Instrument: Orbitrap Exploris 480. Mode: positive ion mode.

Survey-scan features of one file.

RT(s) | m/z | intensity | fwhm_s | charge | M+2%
104 | 837.734 | 6.1e5 | 6 | 1 | -
104 | 819.514 | 4.1e5 | 8 | - | -
105 | 820.736 | 1.6e7 | 9 | - | -
105 | 831.733 | 3.5e6 | 9 | - | -
105 | 835.668 | 3.4e6 | 9 | - | -
105 | 838.694 | 2.1e6 | 9 | - | -
105 | 835.716 | 9.3e5 | 9 | - | -
105 | 842.596 | 7.2e5 | 9 | - | -
106 | 825.768 | 5.5e6 | 9 | - | -
106 | 836.768 | 4.4e6 | 9 | - | -
106 | 840.658 | 2.3e6 | 9 | - | -
106 | 834.594 | 1.2e6 | 9 | - | -
106 | 807.646 | 1.0e6 | 9 | - | -
106 | 802.595 | 8.8e5 | 9 | - | -
106 | 803.558 | 5.2e5 | 8 | - | -
106 | 809.701 | 4.9e5 | 8 | - | -
106 | 831.688 | 1.9e6 | 9 | - | -
106 | 826.563 | 1.0e6 | 9 | - | -
106 | 836.610 | 1.0e6 | 9 | - | -
106 | 812.720 | 6.5e5 | 9 | - | -
107 | 800.614 | 1.3e6 | 9 | - | -
107 | 812.272 | 1.3e6 | 9 | 1 | -
107 | 834.707 | 6.8e5 | 9 | - | -
107 | 847.282 | 4.4e5 | 8 | - | -
108 | 814.688 | 1.6e7 | 9 | - | -
108 | 830.728 | 9.9e6 | 9 | - | -
108 | 814.631 | 3.6e6 | 9 | - | -
108 | 806.565 | 3.5e6 | 9 | - | -
108 | 832.580 | 1.0e6 | 9 | - | -
108 | 829.674 | 9.3e5 | 9 | - | -
108 | 837.596 | 7.1e5 | 8 | - | -
108 | 805.714 | 4.8e5 | 9 | - | -
108 | 811.799 | 3.7e5 | 6 | - | -
108 | 843.546 | 3.7e5 | 8 | - | -
109 | 824.643 | 2.6e6 | 9 | - | -
109 | 808.736 | 2.4e6 | 9 | - | -
109 | 816.652 | 1.5e6 | 9 | - | -
109 | 843.606 | 9.7e5 | 9 | - | -
109 | 811.717 | 8.7e5 | 9 | - | -
109 | 822.540 | 6.2e5 | 9 | 1 | -
109 | 805.673 | 4.3e5 | 9 | - | -
109 | 811.757 | 7.6e5 | 9 | - | -
109 | 831.609 | 5.5e5 | 9 | - | -
110 | 817.710 | 5.5e6 | 9 | - | -
110 | 800.554 | 5.5e6 | 9 | - | -
110 | 821.622 | 4.3e6 | 9 | - | -
110 | 834.753 | 3.6e6 | 9 | 1 | -
110 | 819.648 | 1.6e6 | 9 | - | -
110 | 847.641 | 1.3e6 | 9 | - | -
110 | 804.709 | 1.3e6 | 9 | - | -
110 | 801.612 | 5.5e5 | 8 | - | -
110 | 808.655 | 5.3e5 | 9 | - | -
110 | 808.641 | 5.2e5 | 4 | - | -
110 | 810.706 | 4.7e5 | 4 | - | -
111 | 842.724 | 9.1e6 | 9 | - | -
111 | 833.699 | 1.5e6 | 9 | - | -
111 | 835.588 | 1.5e6 | 9 | - | -
111 | 806.722 | 1.3e6 | 9 | - | -
111 | 832.695 | 1.1e6 | 9 | - | -
111 | 805.632 | 8.6e5 | 9 | - | -
113 | 852.791 | 2.0e7 | 10 | - | -
113 | 860.775 | 9.7e6 | 10 | 1 | -
113 | 863.710 | 2.6e6 | 10 | - | -
113 | 858.712 | 2.6e6 | 10 | - | -
114 | 872.769 | 1.8e8 | 10 | - | -
114 | 873.693 | 4.7e7 | 10 | - | -
114 | 881.755 | 4.7e7 | 10 | - | -
114 | 871.759 | 4.4e7 | 10 | - | -
114 | 884.727 | 1.4e7 | 10 | - | -
114 | 869.696 | 1.3e7 | 10 | - | -
114 | 886.741 | 1.1e7 | 10 | - | -
114 | 895.756 | 1.0e7 | 10 | - | -
114 | 889.762 | 6.7e6 | 10 | - | -
114 | 861.656 | 5.0e6 | 10 | 1 | -
114 | 885.779 | 3.2e6 | 10 | - | -
114 | 890.816 | 2.7e6 | 4 | - | -
114 | 854.807 | 1.5e6 | 10 | - | -
114 | 869.742 | 5.5e7 | 10 | - | -
114 | 879.815 | 8.6e6 | 10 | - | -
114 | 890.728 | 4.2e6 | 6 | - | -
114 | 899.788 | 3.9e6 | 10 | - | -
115 | 866.671 | 7.7e6 | 10 | - | -
115 | 899.709 | 2.5e6 | 10 | - | -
115 | 888.808 | 1.9e6 | 10 | - | -
115 | 896.292 | 1.6e6 | 9 | - | -
116 | 895.707 | 1.1e7 | 10 | - | -
116 | 878.545 | 1.2e6 | 3 | - | -
116 | 874.700 | 2.8e7 | 10 | - | -
116 | 883.766 | 1.5e7 | 10 | 1 | -
116 | 864.800 | 6.5e6 | 10 | - | -
116 | 867.732 | 5.8e6 | 10 | - | -
117 | 885.656 | 3.3e6 | 10 | - | -
117 | 898.733 | 3.2e6 | 10 | - | -
118 | 887.746 | 6.4e6 | 10 | - | -
118 | 879.649 | 2.8e6 | 10 | - | -
118 | 857.699 | 2.3e6 | 10 | - | -
118 | 897.685 | 1.3e6 | 8 | - | -
119 | 851.708 | 1.0e8 | 10 | 1 | -
119 | 875.708 | 5.3e7 | 10 | 1 | -
119 | 880.744 | 3.2e7 | 10 | - | -
119 | 890.678 | 1.3e7 | 10 | - | -
119 | 874.310 | 9.9e6 | 10 | 1 | -
119 | 888.678 | 8.9e6 | 10 | - | -
119 | 896.718 | 5.0e6 | 10 | - | -
119 | 886.787 | 4.0e6 | 10 | 1 | -
119 | 856.700 | 2.1e6 | 8 | - | -
119 | 874.782 | 1.0e8 | 10 | 1 | -
119 | 877.724 | 9.0e7 | 10 | 1 | -
119 | 876.799 | 8.0e7 | 10 | 1 | 28
119 | 855.739 | 7.3e7 | 10 | 1 | 22
119 | 851.788 | 5.2e7 | 10 | - | -
119 | 893.701 | 2.9e7 | 10 | 1 | -
119 | 882.760 | 2.9e7 | 10 | - | -
119 | 896.770 | 2.0e7 | 10 | 1 | -
119 | 871.714 | 1.0e7 | 10 | - | -
119 | 885.733 | 8.7e6 | 10 | - | -
119 | 860.729 | 5.6e6 | 10 | 1 | -
119 | 864.714 | 2.6e6 | 8 | - | -
120 | 853.724 | 8.9e7 | 10 | - | -
120 | 867.678 | 2.4e7 | 10 | - | -
120 | 898.785 | 1.8e7 | 10 | - | -
120 | 863.669 | 1.1e7 | 10 | - | -
120 | 862.788 | 9.6e6 | 10 | 1 | -
120 | 866.808 | 1.6e6 | 10 | - | -
121 | 868.738 | 9.6e7 | 10 | - | -
121 | 870.753 | 9.1e7 | 10 | - | -
121 | 879.739 | 5.9e7 | 10 | - | -
121 | 891.699 | 2.3e7 | 10 | 1 | -
121 | 865.684 | 1.8e7 | 10 | - | -
121 | 858.756 | 1.4e7 | 10 | - | -
121 | 871.676 | 7.1e6 | 10 | 1 | -
121 | 897.727 | 7.0e6 | 10 | - | -
121 | 882.714 | 4.5e6 | 10 | - | -
121 | 880.824 | 3.2e6 | 10 | - | -
121 | 860.644 | 1.8e6 | 9 | - | -
121 | 894.753 | 1.8e7 | 10 | - | -
121 | 883.715 | 4.2e6 | 10 | - | -
124 | 907.772 | 9.1e6 | 9 | - | -
124 | 927.825 | 1.2e6 | 9 | - | -
124 | 924.747 | 1.1e6 | 9 | - | -
124 | 936.767 | 1.0e6 | 9 | - | -
124 | 939.782 | 5.8e5 | 4 | - | -
124 | 934.704 | 2.7e6 | 9 | - | -
124 | 928.664 | 1.6e6 | 9 | - | -
124 | 933.786 | 7.7e5 | 9 | - | -
124 | 941.839 | 7.7e5 | 9 | - | -
124 | 918.850 | 6.8e5 | 9 | - | -
124 | 924.680 | 6.7e5 | 9 | - | -
124 | 938.719 | 6.5e5 | 9 | - | -
124 | 935.883 | 5.2e5 | 9 | - | -
125 | 906.764 | 7.2e6 | 9 | - | -
125 | 927.742 | 3.2e6 | 9 | 1 | -
125 | 929.759 | 2.6e6 | 9 | 1 | -
125 | 945.743 | 1.8e6 | 9 | 1 | -
125 | 925.724 | 1.6e6 | 9 | - | -
125 | 942.848 | 8.0e5 | 9 | - | -
125 | 918.546 | 3.8e5 | 8 | - | -
126 | 919.731 | 1.2e7 | 9 | - | -
126 | 904.747 | 1.2e7 | 9 | - | -
126 | 902.732 | 9.1e6 | 9 | - | -
126 | 931.687 | 5.9e6 | 9 | - | -
126 | 929.671 | 4.2e6 | 9 | 1 | -
126 | 942.725 | 1.4e6 | 9 | - | -
126 | 910.792 | 1.3e6 | 9 | - | -
126 | 945.665 | 1.3e6 | 8 | - | -
126 | 916.838 | 6.5e5 | 9 | - | -
126 | 937.769 | 5.8e5 | 8 | - | -
126 | 920.864 | 4.0e5 | 9 | - | -
126 | 935.803 | 3.6e5 | 9 | - | -
126 | 903.651 | 5.4e6 | 9 | 1 | -
126 | 924.804 | 3.4e6 | 9 | - | -
126 | 937.651 | 4.7e5 | 9 | - | -
127 | 920.773 | 1.8e6 | 6 | - | -
127 | 944.865 | 5.1e5 | 9 | - | -
127 | 936.644 | 4.1e5 | 9 | - | -
128 | 908.778 | 4.8e6 | 9 | 1 | -
128 | 911.672 | 3.9e6 | 6 | - | -
128 | 906.718 | 1.8e6 | 9 | - | -
128 | 923.791 | 1.5e6 | 9 | - | -
128 | 911.799 | 6.7e5 | 9 | - | -
128 | 925.635 | 5.4e5 | 9 | 1 | -
128 | 931.564 | 4.8e5 | 6 | - | -
128 | 948.805 | 4.6e5 | 6 | - | -
128 | 912.267 | 4.1e5 | 9 | - | -
128 | 941.797 | 3.8e5 | 4 | - | -
128 | 926.593 | 3.1e5 | 6 | - | -
129 | 900.800 | 2.3e7 | 9 | 1 | -
129 | 902.815 | 1.8e7 | 9 | - | -
129 | 917.719 | 1.3e7 | 9 | 1 | -
129 | 913.687 | 9.2e6 | 9 | - | -
129 | 916.707 | 8.7e6 | 9 | - | -
129 | 910.748 | 8.3e6 | 9 | 1 | -
129 | 912.761 | 7.7e6 | 9 | 1 | -
129 | 904.829 | 7.4e6 | 9 | 1 | -
129 | 914.779 | 6.3e6 | 9 | 1 | -
129 | 908.730 | 3.6e6 | 9 | - | -
129 | 921.667 | 2.7e6 | 9 | - | -
129 | 926.816 | 2.5e6 | 9 | - | -
129 | 938.778 | 1.2e6 | 9 | - | -
129 | 939.707 | 1.1e6 | 9 | 1 | -
